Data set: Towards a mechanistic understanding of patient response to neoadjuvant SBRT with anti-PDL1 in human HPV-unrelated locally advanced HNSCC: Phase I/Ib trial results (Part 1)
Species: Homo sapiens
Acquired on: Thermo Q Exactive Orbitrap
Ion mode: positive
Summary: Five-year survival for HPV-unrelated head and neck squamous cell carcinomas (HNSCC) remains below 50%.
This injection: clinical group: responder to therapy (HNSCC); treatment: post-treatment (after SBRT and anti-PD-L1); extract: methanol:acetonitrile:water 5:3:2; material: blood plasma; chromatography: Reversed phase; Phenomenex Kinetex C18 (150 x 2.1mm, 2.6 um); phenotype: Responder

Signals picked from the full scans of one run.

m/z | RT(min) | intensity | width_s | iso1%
125.024 | 0.50 | 2.7e4 | 4 | -
269.247 | 0.50 | 2.4e4 | 5 | -
200.201 | 0.50 | 2.4e4 | 3 | -
182.117 | 0.50 | 2.3e4 | 3 | -
119.086 | 0.50 | 2.2e4 | 3 | -
204.967 | 0.51 | 2.4e4 | 4 | -
129.091 | 0.51 | 2.4e4 | 5 | -
89.072 | 0.52 | 2.7e4 | 15 | -
227.983 | 0.53 | 4.3e4 | 31 | -
111.541 | 0.55 | 3.2e5 | 1 | -
163.002 | 0.55 | 1.3e5 | 3 | -
133.968 | 0.55 | 1.2e5 | 2 | -
115.958 | 0.55 | 1.2e5 | 2 | -
103.521 | 0.55 | 7.7e4 | 2 | -
115.029 | 0.56 | 3.5e5 | 3 | -
259.975 | 0.56 | 3.4e5 | 3 | -
211.039 | 0.56 | 3.4e5 | 2 | -
156.984 | 0.56 | 3.2e5 | 2 | -
258.978 | 0.56 | 2.9e5 | 3 | -
372.924 | 0.56 | 2.9e5 | 2 | -
169.009 | 0.56 | 2.9e5 | 3 | -
193.002 | 0.56 | 2.6e5 | 3 | -
260.977 | 0.56 | 2.6e5 | 2 | -
270.964 | 0.56 | 2.5e5 | 2 | -
325.019 | 0.56 | 2.5e5 | 2 | -
186.019 | 0.56 | 2.5e5 | 3 | -
188.023 | 0.56 | 2.5e5 | 2 | -
317.981 | 0.56 | 2.5e5 | 2 | -
157.005 | 0.56 | 2.3e5 | 2 | -
71.530 | 0.56 | 2.2e5 | 3 | -
362.886 | 0.56 | 2.1e5 | 3 | -
101.528 | 0.56 | 2.1e5 | 4 | -
245.915 | 0.56 | 2.1e5 | 2 | -
458.855 | 0.56 | 2.1e5 | 3 | -
278.987 | 0.56 | 2.0e5 | 2 | -
258.944 | 0.56 | 2.0e5 | 2 | -
107.040 | 0.56 | 2.0e5 | 2 | -
158.012 | 0.56 | 2.0e5 | 3 | -
181.029 | 0.56 | 1.9e5 | 3 | -
286.942 | 0.56 | 1.8e5 | 2 | -
413.951 | 0.56 | 1.8e5 | 1 | -
263.926 | 0.56 | 1.8e5 | 2 | -
177.007 | 0.56 | 1.8e5 | 3 | -
138.991 | 0.56 | 1.7e5 | 3 | -
328.898 | 0.56 | 1.7e5 | 2 | -
155.013 | 0.56 | 1.7e5 | 2 | -
340.997 | 0.56 | 1.6e5 | 2 | -
198.011 | 0.56 | 1.5e5 | 1 | -
136.001 | 0.56 | 1.5e5 | 2 | -
108.537 | 0.56 | 1.4e5 | 4 | -
107.031 | 0.56 | 1.3e5 | 2 | -
158.981 | 0.56 | 1.2e5 | 1 | -
272.961 | 0.56 | 1.1e5 | 2 | -
166.010 | 0.56 | 1.1e5 | 2 | -
247.012 | 0.56 | 1.1e5 | 2 | -
371.957 | 0.56 | 9.5e4 | 1 | -
160.524 | 0.56 | 3.3e5 | 2 | -
195.061 | 0.56 | 3.3e5 | 2 | -
143.004 | 0.56 | 2.5e5 | 2 | -
149.016 | 0.56 | 2.3e5 | 2 | -
177.024 | 0.56 | 2.2e5 | 2 | -
247.948 | 0.56 | 2.2e5 | 2 | -
184.030 | 0.56 | 1.3e5 | 2 | -
145.497 | 0.56 | 9.5e4 | 2 | -
130.526 | 0.56 | 8.8e4 | 1 | -
86.993 | 0.57 | 3.4e5 | 2 | -
126.537 | 0.57 | 3.2e5 | 4 | -
165.067 | 0.57 | 3.0e5 | 3 | -
286.026 | 0.57 | 2.8e5 | 2 | -
165.051 | 0.57 | 2.8e5 | 3 | -
218.984 | 0.57 | 2.7e5 | 2 | -
156.014 | 0.57 | 2.6e5 | 2 | -
99.045 | 0.57 | 2.5e5 | 2 | -
68.983 | 0.57 | 2.3e5 | 3 | -
106.024 | 0.57 | 2.2e5 | 3 | -
140.011 | 0.57 | 2.2e5 | 2 | -
84.038 | 0.57 | 2.2e5 | 3 | -
177.051 | 0.57 | 2.1e5 | 2 | -
268.015 | 0.57 | 2.1e5 | 2 | -
118.548 | 0.57 | 2.0e5 | 2 | -
168.513 | 0.57 | 1.9e5 | 2 | -
159.014 | 0.57 | 1.9e5 | 2 | -
353.947 | 0.57 | 1.8e5 | 3 | -
326.931 | 0.57 | 1.8e5 | 2 | -
170.041 | 0.57 | 1.7e5 | 2 | -
144.992 | 0.57 | 1.6e5 | 3 | -
214.984 | 0.57 | 1.6e5 | 3 | -
96.535 | 0.57 | 1.6e5 | 3 | -
346.908 | 0.57 | 1.5e5 | 3 | -
172.045 | 0.57 | 1.5e5 | 3 | -
174.025 | 0.57 | 1.4e5 | 2 | -
254.987 | 0.57 | 1.4e5 | 1 | -
138.511 | 0.57 | 1.4e5 | 2 | -
249.945 | 0.57 | 1.3e5 | 2 | -
218.948 | 0.57 | 1.3e5 | 2 | -
65.012 | 0.57 | 1.3e5 | 2 | -
66.020 | 0.57 | 1.2e5 | 1 | -
197.041 | 0.57 | 1.2e5 | 2 | -
442.878 | 0.57 | 1.2e5 | 1 | -
161.029 | 0.57 | 1.2e5 | 2 | -
92.542 | 0.57 | 1.1e5 | 3 | -
130.966 | 0.57 | 1.0e5 | 4 | -
169.529 | 0.57 | 9.8e4 | 2 | -
198.940 | 0.57 | 3.3e5 | 3 | -
147.516 | 0.57 | 3.2e5 | 2 | -
72.029 | 0.57 | 2.6e5 | 3 | -
310.953 | 0.57 | 2.3e5 | 2 | -
168.010 | 0.57 | 2.0e5 | 3 | -
238.000 | 0.57 | 1.9e5 | 2 | -
196.973 | 0.57 | 1.8e5 | 3 | -
101.053 | 0.57 | 1.7e5 | 3 | -
147.999 | 0.57 | 1.5e5 | 2 | -
159.024 | 0.57 | 1.5e5 | 2 | -
89.546 | 0.57 | 1.2e5 | 2 | -
236.921 | 0.57 | 7.1e4 | 2 | -
115.087 | 0.58 | 2.5e5 | 3 | -
72.010 | 0.58 | 2.4e5 | 3 | -
318.937 | 0.58 | 2.3e5 | 2 | -
88.526 | 0.58 | 1.9e5 | 4 | -
80.035 | 0.58 | 1.7e5 | 2 | -
386.924 | 0.58 | 1.6e5 | 1 | -
212.978 | 0.58 | 1.5e5 | 2 | -
140.002 | 0.58 | 1.1e5 | 3 | -
103.532 | 0.58 | 8.8e4 | 2 | -
81.015 | 0.58 | 3.5e5 | 3 | -
264.961 | 0.58 | 3.4e5 | 2 | -
93.016 | 0.58 | 3.4e5 | 4 | -
464.873 | 0.58 | 3.2e5 | 2 | -
532.860 | 0.58 | 3.0e5 | 1 | -
396.885 | 0.58 | 2.4e5 | 2 | -
278.893 | 0.58 | 2.1e5 | 1 | -
97.534 | 0.58 | 2.0e5 | 4 | -
67.511 | 0.58 | 1.9e5 | 4 | -
213.018 | 0.58 | 1.9e5 | 3 | -
344.875 | 0.58 | 1.7e5 | 1 | -
81.018 | 0.58 | 1.6e5 | 3 | -
80.989 | 0.58 | 1.5e5 | 3 | -
231.065 | 0.58 | 1.5e5 | 2 | -
394.919 | 0.58 | 1.5e5 | 1 | -
316.971 | 0.58 | 1.4e5 | 1 | -
143.011 | 0.58 | 1.2e5 | 2 | -
606.864 | 0.59 | 3.4e5 | 2 | -
113.036 | 0.59 | 2.8e5 | 2 | -
109.042 | 0.59 | 2.6e5 | 3 | -
300.915 | 0.59 | 2.4e5 | 2 | -
292.914 | 0.59 | 2.3e5 | 2 | -
111.537 | 0.59 | 2.3e5 | 3 | -
106.029 | 0.59 | 2.1e5 | 3 | -
400.935 | 0.59 | 2.0e5 | 2 | -
468.923 | 0.59 | 1.9e5 | 2 | -
84.011 | 0.59 | 1.7e5 | 2 | -
180.044 | 0.59 | 1.7e5 | 3 | -
177.996 | 0.59 | 1.7e5 | 3 | -
104.532 | 0.59 | 1.6e5 | 3 | -
157.028 | 0.59 | 1.5e5 | 3 | -
142.034 | 0.59 | 1.5e5 | 4 | -
124.544 | 0.59 | 1.2e5 | 3 | -
182.902 | 0.59 | 1.2e5 | 4 | -
487.110 | 0.59 | 1.1e5 | 4 | -
106.992 | 0.59 | 9.0e4 | 2 | -
90.020 | 0.59 | 8.5e4 | 4 | -
674.851 | 0.59 | 3.3e5 | 2 | -
662.852 | 0.59 | 3.2e5 | 1 | -
894.791 | 0.59 | 3.1e5 | 1 | -
261.961 | 0.59 | 3.1e5 | 2 | -
810.826 | 0.59 | 2.7e5 | 1 | -
878.814 | 0.59 | 2.0e5 | 1 | -
224.927 | 0.59 | 1.9e5 | 1 | -
113.529 | 0.59 | 1.5e5 | 3 | -
790.837 | 0.59 | 1.4e5 | 1 | -
654.863 | 0.59 | 1.3e5 | 1 | -
134.013 | 0.59 | 1.1e5 | 3 | -
309.131 | 0.60 | 3.1e5 | 5 | -
816.843 | 0.60 | 2.9e5 | 2 | -
884.830 | 0.60 | 2.8e5 | 2 | -
734.350 | 0.60 | 2.8e5 | 1 | -
768.343 | 0.60 | 2.8e5 | 1 | -
700.356 | 0.60 | 2.5e5 | 1 | -
130.492 | 0.60 | 2.1e5 | 2 | -
440.870 | 0.60 | 1.9e5 | 2 | -
934.802 | 0.60 | 1.4e5 | 1 | -
501.086 | 0.60 | 1.4e5 | 3 | -
101.004 | 0.60 | 1.3e5 | 4 | -
508.857 | 0.60 | 1.3e5 | 1 | -
139.497 | 0.60 | 1.3e5 | 1 | -
187.013 | 0.60 | 1.3e5 | 2 | -
154.907 | 0.60 | 1.2e5 | 2 | -
427.067 | 0.60 | 1.2e5 | 2 | -
301.141 | 0.61 | 3.2e5 | 4 | -
542.927 | 0.61 | 3.2e5 | 2 | -
337.075 | 0.61 | 3.1e5 | 4 | -
531.013 | 0.61 | 2.9e5 | 2 | -
870.325 | 0.61 | 2.8e5 | 1 | -
406.952 | 0.61 | 2.7e5 | 3 | -
313.035 | 0.61 | 2.7e5 | 3 | -
92.982 | 0.61 | 2.5e5 | 3 | -
836.330 | 0.61 | 2.3e5 | 1 | -
395.038 | 0.61 | 2.2e5 | 2 | -
746.889 | 0.61 | 2.2e5 | 2 | -
904.317 | 0.61 | 2.2e5 | 1 | -
